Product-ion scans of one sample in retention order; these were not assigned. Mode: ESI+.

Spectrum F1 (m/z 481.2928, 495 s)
m/z           norm. int.
===========================
367.1495      7
423.2144      32
424.2104      6
425.2242      8
426.2350      4
441.2731      4
443.3200      5
463.3303      5
479.2781      77
479.3590      25
481.2929      100

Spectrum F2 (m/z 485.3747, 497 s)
m/z           norm. int.
===========================
443.3252      1
482.2936      1
482.3618      1
483.3123      1
483.4013      6
485.3745      100

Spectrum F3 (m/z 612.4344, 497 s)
m/z           norm. int.
===========================
95.0570       1
117.0967      1
175.1427      1
269.0283      1
269.1447      2
317.1795      1
371.1707      1
561.2558      1
590.3857      1
609.3649      2
609.4359      6
609.8657      1
609.9251      3
610.4290      3
610.8849      1
612.4340      100

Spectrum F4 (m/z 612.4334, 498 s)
m/z           norm. int.
===========================
117.0944      1
269.1463      1
275.0433      1
315.1067      1
317.1810      1
389.2659      1
447.3157      1
561.2593      1
609.3539      1
609.4225      2
609.8617      1
609.9298      2
610.4302      2
612.4337      100

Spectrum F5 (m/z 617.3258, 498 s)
m/z           norm. int.
===========================
177.0358      5
179.0738      9
259.0424      11
269.1462      21
275.0408      6
315.1081      23
316.1098      4
317.1803      7
331.1011      7
389.1838      10
456.0003      5
476.0049      5
478.0022      10
487.1901      6
540.0237      23
558.0321      8
561.2601      15
613.4392      6
613.9395      23
614.4441      31
615.4521      17
617.3243      100

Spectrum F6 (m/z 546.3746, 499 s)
m/z           norm. int.
===========================
233.0849      5
235.1028      4
337.1179      21
338.1200      4
503.3254      5
505.3095      16
543.3311      4
543.4076      16
544.3540      5
544.3920      10
546.3735      100

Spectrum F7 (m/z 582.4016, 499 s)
m/z           norm. int.
===========================
159.1066      13
180.9962      6
263.0060      10
267.1642      9
283.2747      5
532.3538      14
532.8652      9
535.3133      17
536.3156      6
553.3162      8
579.3694      10
579.4106      15
580.3704      10
580.4067      9
580.4805      5
582.4011      100

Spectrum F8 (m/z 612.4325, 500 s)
m/z           norm. int.
===========================
117.0939      1
175.1366      1
179.0752      1
259.0429      1
269.1461      1
315.1082      1
317.1817      1
609.3647      1
609.4291      2
609.9250      1
610.3622      1
610.4322      1
612.4330      100

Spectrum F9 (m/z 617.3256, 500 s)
m/z           norm. int.
===========================
167.0725      5
177.0346      5
179.0749      11
259.0432      16
269.1450      24
275.0390      8
315.1069      34
331.1007      9
333.1163      6
389.1832      13
393.9826      4
478.0027      5
487.1844      5
540.0202      13
543.2504      8
558.0335      6
561.2592      12
613.4328      9
613.9368      35
614.4441      21
615.4445      9
617.3244      100

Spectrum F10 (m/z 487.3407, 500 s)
m/z           norm. int.
===========================
484.3723      8
485.3654      100
487.3464      65

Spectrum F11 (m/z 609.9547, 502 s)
m/z           norm. int.
===========================
117.0939      100
175.1378      44
209.0649      38
233.1868      46
265.1269      24
283.2709      26
313.2067      34
331.2197      41
371.2558      30
389.2632      26
417.2513      46
447.3044      41
505.3498      40
563.3919      28
606.4186      31
606.9117      29
607.3199      29
607.4349      74
608.4258      71

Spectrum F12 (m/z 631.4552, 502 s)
m/z           norm. int.
===========================
117.0947      3
157.1060      2
175.1389      3
233.1800      1
313.2082      2
331.2161      1
332.2246      1
333.1785      2
371.2536      2
447.3074      3
505.3224      1
563.3922      3
589.3615      2
615.4819      1
621.4240      1
622.4416      1
628.4302      12
628.9308      8
629.3508      2
629.4373      11
629.4750      14
631.4569      100

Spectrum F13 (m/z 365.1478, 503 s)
m/z           norm. int.
===========================
90.9780       3
158.9695      3
243.1065      10
365.1483      100

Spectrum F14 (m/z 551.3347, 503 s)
m/z           norm. int.
===========================
139.0096      1
337.1122      1
338.1191      1
384.2102      1
393.1980      2
421.1984      1
437.1974      1
449.2646      9
450.2689      2
451.2296      1
451.2791      5
452.2825      1
477.2592      11
478.2621      4
493.2605      2
495.2691      4
496.2820      2
507.3509      1
548.3854      1
549.3210      14
549.3897      3
551.3354      100

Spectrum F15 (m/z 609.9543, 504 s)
m/z           norm. int.
===========================
117.0943      55
175.1387      55
186.1293      20
233.1819      36
267.1667      22
313.2115      37
317.1774      22
331.2198      39
337.1134      22
389.2644      56
447.3062      43
448.3127      20
487.3513      18
505.3475      38
541.3162      19
563.3974      39
606.4193      54
606.9164      100
607.2915      19
607.4309      90
608.4186      83

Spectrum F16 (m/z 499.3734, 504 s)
m/z           norm. int.
===========================
341.2742      2
439.3593      2
443.3307      2
455.3629      2
483.3566      4
497.2188      2
497.2969      5
497.3959      11
499.3747      100

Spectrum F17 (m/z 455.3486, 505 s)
m/z           norm. int.
===========================
101.0607      3
109.1023      3
437.3566      5
452.3408      9
453.3605      11
455.3480      100

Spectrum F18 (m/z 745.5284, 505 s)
m/z           norm. int.
===========================
310.2899      1
337.1105      1
429.2807      1
601.3706      1
609.2689      1
742.4641      2
742.5123      2
743.4342      1
743.5186      4
743.9207      1
745.5281      100

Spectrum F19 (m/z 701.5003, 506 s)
m/z           norm. int.
===========================
309.2866      1
310.2949      1
337.1165      1
365.1539      1
697.9655      1
698.4149      1
698.4819      1
698.9169      1
699.4134      1
699.4882      2
701.5018      100

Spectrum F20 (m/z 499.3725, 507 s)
m/z           norm. int.
===========================
158.9718      2
226.9564      2
322.8766      3
496.3715      3
497.2919      4
497.3493      4
497.3977      10
499.3748      100

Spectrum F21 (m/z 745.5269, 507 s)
m/z           norm. int.
===========================
310.2897      1
337.1173      1
742.5117      2
742.5668      1
743.4257      1
743.5155      1
743.9875      1
745.5293      100

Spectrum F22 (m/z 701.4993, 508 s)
m/z           norm. int.
===========================
310.2916      1
337.1162      1
365.1511      1
697.9205      1
698.4555      1
698.5088      1
699.4326      1
699.5031      2
701.5005      100

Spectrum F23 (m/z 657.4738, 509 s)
m/z           norm. int.
===========================
654.4623      2
654.9527      1
655.3789      1
655.4553      2
657.4738      100

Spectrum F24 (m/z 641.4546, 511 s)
m/z           norm. int.
===========================
117.0948      1
175.1376      1
305.1701      1
325.2060      1
337.1169      1
638.4350      1
639.4571      2
641.4542      100

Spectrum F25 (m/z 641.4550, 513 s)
m/z           norm. int.
===========================
117.0946      1
305.1667      1
325.2098      1
337.1185      1
638.4348      1
639.4514      1
641.4545      100

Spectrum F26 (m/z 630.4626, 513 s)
m/z           norm. int.
===========================
87.0461       18
99.0847       20
117.0946      66
157.1088      25
157.1316      22
175.1391      64
233.1815      42
313.2088      24
331.2192      35
389.2654      42
447.3070      54
448.3106      19
487.3329      23
505.3503      48
506.3568      17
563.3845      27
621.4438      28
622.4362      23
626.9251      21
627.4432      100
627.9390      20
628.4475      61

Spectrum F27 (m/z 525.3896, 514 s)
m/z           norm. int.
===========================
211.0980      2
267.1296      1
313.2829      1
522.3564      3
522.6134      6
523.2478      1
523.3755      28
523.6129      2
525.3910      100

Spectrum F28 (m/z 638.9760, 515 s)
m/z           norm. int.
===========================
117.0955      100
157.1266      51
175.1378      85
186.1303      53
233.1816      53
305.1689      59
313.2109      27
325.2123      68
331.2182      37
337.1157      47
389.2643      77
447.3067      80
505.3491      53
563.3921      35
621.4388      53
635.4101      28
635.4666      34
636.4529      29
636.5060      43
637.4241      71
637.4571      74

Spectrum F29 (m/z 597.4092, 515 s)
m/z           norm. int.
===========================
221.1642      2
259.1188      2
261.1370      6
299.2582      1
485.3630      2
539.3547      2
543.0588      1
561.4029      2
574.4018      8
574.9080      6
575.4003      3
594.4170      3
594.9137      2
595.3405      2
595.3915      5
595.4355      4
595.9016      2
597.4084      100

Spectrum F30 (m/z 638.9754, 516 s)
m/z           norm. int.
===========================
117.0942      100
157.1083      24
157.1274      32
175.1397      55
186.1302      27
233.1823      28
305.1681      42
325.2093      45
331.2176      25
337.1151      60
389.2629      57
447.3037      50
505.3460      55
563.3928      32
571.4041      29
572.4134      39
621.4406      50
622.4355      23
635.4433      47
635.4937      42
636.4266      46
637.4324      79

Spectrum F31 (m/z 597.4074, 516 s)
m/z           norm. int.
===========================
261.1402      7
262.1416      2
337.1202      2
561.3918      2
574.4062      6
574.9103      4
575.4073      3
594.3951      4
594.4402      3
594.9132      2
595.3331      5
595.4217      7
597.4074      100

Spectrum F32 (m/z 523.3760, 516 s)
m/z           norm. int.
===========================
211.1004      3
313.2849      3
322.8757      4
521.3609      53
523.3745      100

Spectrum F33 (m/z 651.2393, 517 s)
m/z           norm. int.
===========================
337.1139      100
338.1196      21
339.1212      3
648.4454      10
648.9435      7
649.4451      11

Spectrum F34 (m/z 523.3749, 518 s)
m/z           norm. int.
===========================
485.3776      5
520.2873      5
520.3785      6
521.3522      25
523.3770      100

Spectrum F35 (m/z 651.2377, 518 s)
m/z           norm. int.
===========================
337.1150      100
338.1193      25
339.1202      2
648.4426      9
648.9443      7
649.4438      11

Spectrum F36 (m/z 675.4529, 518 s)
m/z           norm. int.
===========================
149.0659      4
233.0835      4
337.1125      47
338.1211      6
365.0844      3
365.1460      100
366.1496      11
640.4407      3
640.9378      3
641.4514      43
641.9564      39
642.4603      16
642.9646      4
649.4413      6
649.9467      5
650.4515      4
672.4510      7
672.4930      11
673.4413      11
673.5070      22
673.9465      4

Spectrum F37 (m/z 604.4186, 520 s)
m/z           norm. int.
===========================
90.9784       3
261.1215      4
365.1479      9
507.2682      5
553.2831      3
601.4474      16
601.7059      3
602.4180      8
602.8994      3
604.4147      100

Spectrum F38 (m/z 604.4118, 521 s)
m/z           norm. int.
===========================
101.0628      5
261.1098      2
337.1270      2
365.1488      5
366.1506      1
428.2461      2
428.7399      2
479.2721      2
601.3249      2
601.4731      7
601.9240      1
602.3834      2
602.4427      3
604.4154      100

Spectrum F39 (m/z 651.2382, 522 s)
m/z           norm. int.
===========================
337.0342      2
337.1150      100
338.1176      23
339.1204      4
648.4397      5
648.9442      3
649.4410      5

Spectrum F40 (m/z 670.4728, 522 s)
m/z           norm. int.
===========================
365.1552      2
371.2504      1
640.4457      1
641.4570      1
666.4648      1
667.3973      3
667.4689      7
667.5297      6
667.9028      1
668.4141      3
668.4753      3
668.5353      2
670.4742      100

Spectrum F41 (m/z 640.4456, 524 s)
m/z           norm. int.
===========================
115.0791      2
175.1407      2
305.1699      3
317.1819      2
325.2051      6
337.1177      5
590.3951      2
590.9062      2
591.4023      2
604.4196      2
604.9202      2
637.3798      4
637.4459      6
637.5190      7
637.9216      3
638.4026      4
638.4404      4
638.5323      3
638.8881      2
638.9398      4
640.4478      100

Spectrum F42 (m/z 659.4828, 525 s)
m/z           norm. int.
===========================
117.0949      43
175.1414      24
177.1184      10
186.1292      9
233.1879      10
305.1660      14
331.2192      14
337.1177      16
371.2464      11
389.2595      23
390.2726      11
429.2939      9
447.3092      13
448.3120      12
505.3498      30
563.3980      14
621.4303      17
626.4304      11
626.9329      9
656.4595      32
656.9587      17
657.5084      100

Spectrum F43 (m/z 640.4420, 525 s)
m/z           norm. int.
===========================
81.0344       3
305.1660      8
325.2065      7
337.1165      9
338.1174      4
590.4051      4
590.8846      3
604.4153      6
637.3773      7
637.4297      19
637.9238      9
638.0844      4
638.3860      6
638.4357      14
638.5043      5
638.8873      4
638.9360      6
640.4457      100

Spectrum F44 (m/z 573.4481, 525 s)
m/z           norm. int.
===========================
233.0856      2
257.0354      2
261.1148      4
337.1137      9
365.1453      6
460.8277      2
570.4280      1
570.4692      2
571.3395      1
571.3906      7
571.4355      9
571.8771      2
573.4487      100

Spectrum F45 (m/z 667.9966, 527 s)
m/z           norm. int.
===========================
117.0946      50
157.1088      41
157.1273      27
175.1377      100
186.1301      26
233.1821      31
337.1119      31
389.2632      59
447.3067      72
448.3122      22
505.3488      45
524.5199      24
563.3934      32
621.4401      40
664.4524      40
665.4437      72
666.4553      45

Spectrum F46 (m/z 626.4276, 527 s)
m/z           norm. int.
===========================
226.9596      1
337.1132      2
393.9820      1
450.2535      1
540.0135      2
541.0251      4
542.0312      1
590.4163      1
603.4277      7
603.9348      4
622.0369      2
622.8655      1
622.9808      4
623.0493      41
623.3820      2
623.4278      2
623.4719      4
623.9446      1
624.0495      12
624.3738      2
624.4346      3
626.4294      100

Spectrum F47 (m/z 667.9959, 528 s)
m/z           norm. int.
===========================
117.0936      74
157.1084      42
175.1387      43
233.1828      49
313.2072      56
331.2173      39
365.1446      30
371.2473      29
389.2613      92
447.3046      100
505.3413      76
524.5201      38
563.3936      50
621.4354      46
664.4546      32
665.4468      62
665.5114      62
666.4382      31

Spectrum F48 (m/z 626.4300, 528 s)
m/z           norm. int.
===========================
216.9307      1
311.2674      1
337.1074      1
359.2255      1
393.9806      1
540.0260      2
541.0259      3
559.0267      1
603.4241      5
603.9238      5
604.4263      2
622.9135      2
623.0494      37
623.3569      2
623.4346      5
623.8763      2
623.9334      1
624.0486      11
624.4214      2
624.4598      2
624.5121      2
626.4301      100

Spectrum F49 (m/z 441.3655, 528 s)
m/z           norm. int.
===========================
389.1822      3
439.3478      3
441.3673      100

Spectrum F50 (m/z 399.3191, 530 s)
m/z           norm. int.
===========================
337.1094      6
396.4505      3
397.3413      21
399.3183      100

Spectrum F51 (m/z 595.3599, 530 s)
m/z           norm. int.
===========================
261.1367      6
441.3390      3
463.2095      6
483.2358      3
493.2871      4
537.2802      20
538.2893      4
539.2991      8
540.2917      7
592.4013      7
593.2205      3
593.3454      100
593.4164      11
595.3615      79

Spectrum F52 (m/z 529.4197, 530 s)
m/z           norm. int.
===========================
463.3285      5
526.4241      6
527.4028      17
529.4210      100

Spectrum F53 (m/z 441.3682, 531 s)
m/z           norm. int.
===========================
135.1183      2
233.0888      3
315.1057      4
389.1840      2
438.3590      11
439.3577      7
441.3677      100

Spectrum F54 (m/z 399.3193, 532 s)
m/z           norm. int.
===========================
105.0368      3
337.1177      4
397.3060      5
397.3419      31
399.3210      100

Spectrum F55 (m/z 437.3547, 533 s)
m/z           norm. int.
===========================
95.0883       7
107.0929      5
135.1196      3
137.1400      4
233.1948      6
287.2461      10
419.3473      5
435.2731      3
437.3528      100

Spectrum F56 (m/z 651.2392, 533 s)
m/z           norm. int.
===========================
337.1140      100
338.1183      21
339.1187      2
585.4240      5
648.4456      24
648.9461      20
649.4500      11

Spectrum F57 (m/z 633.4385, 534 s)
m/z           norm. int.
===========================
89.0629       2
101.0648      3
158.9702      2
226.9546      4
337.1136      2
597.4178      2
608.3975      6
630.4311      7
630.4819      4
630.9371      3
631.3185      2
631.3731      2
631.4375      25
631.4898      7
633.4373      100

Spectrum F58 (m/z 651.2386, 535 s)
m/z           norm. int.
===========================
337.1143      100
338.1178      20
585.4271      5
648.4448      26
648.9451      23
649.4504      8

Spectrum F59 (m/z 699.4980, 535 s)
m/z           norm. int.
===========================
117.0935      1
186.1305      1
226.9578      1
233.1837      1
261.1165      2
311.3053      2
337.1158      1
349.1929      3
365.1541      1
459.3372      5
460.3376      2
669.4741      2
669.9698      1
670.4716      2
696.1180      2
696.4739      5
696.7819      2
696.9626      2
697.4874      7
697.5580      1
697.9738      4
699.4963      100

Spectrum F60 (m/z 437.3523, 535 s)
m/z           norm. int.
===========================
107.0887      4
149.1007      5
189.1711      3
233.1989      4
287.2468      7
322.8851      3
419.3518      3
435.2824      3
437.3522      100

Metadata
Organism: Homo sapiens
Acquired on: impact
Material: feces
Clinical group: healthy
Extract: methanol-water (1:1)
Method: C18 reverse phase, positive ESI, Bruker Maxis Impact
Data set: SEED Grants - - Fecal
Tags: GNPS, SEED Grants, Metabolomics, Fecal
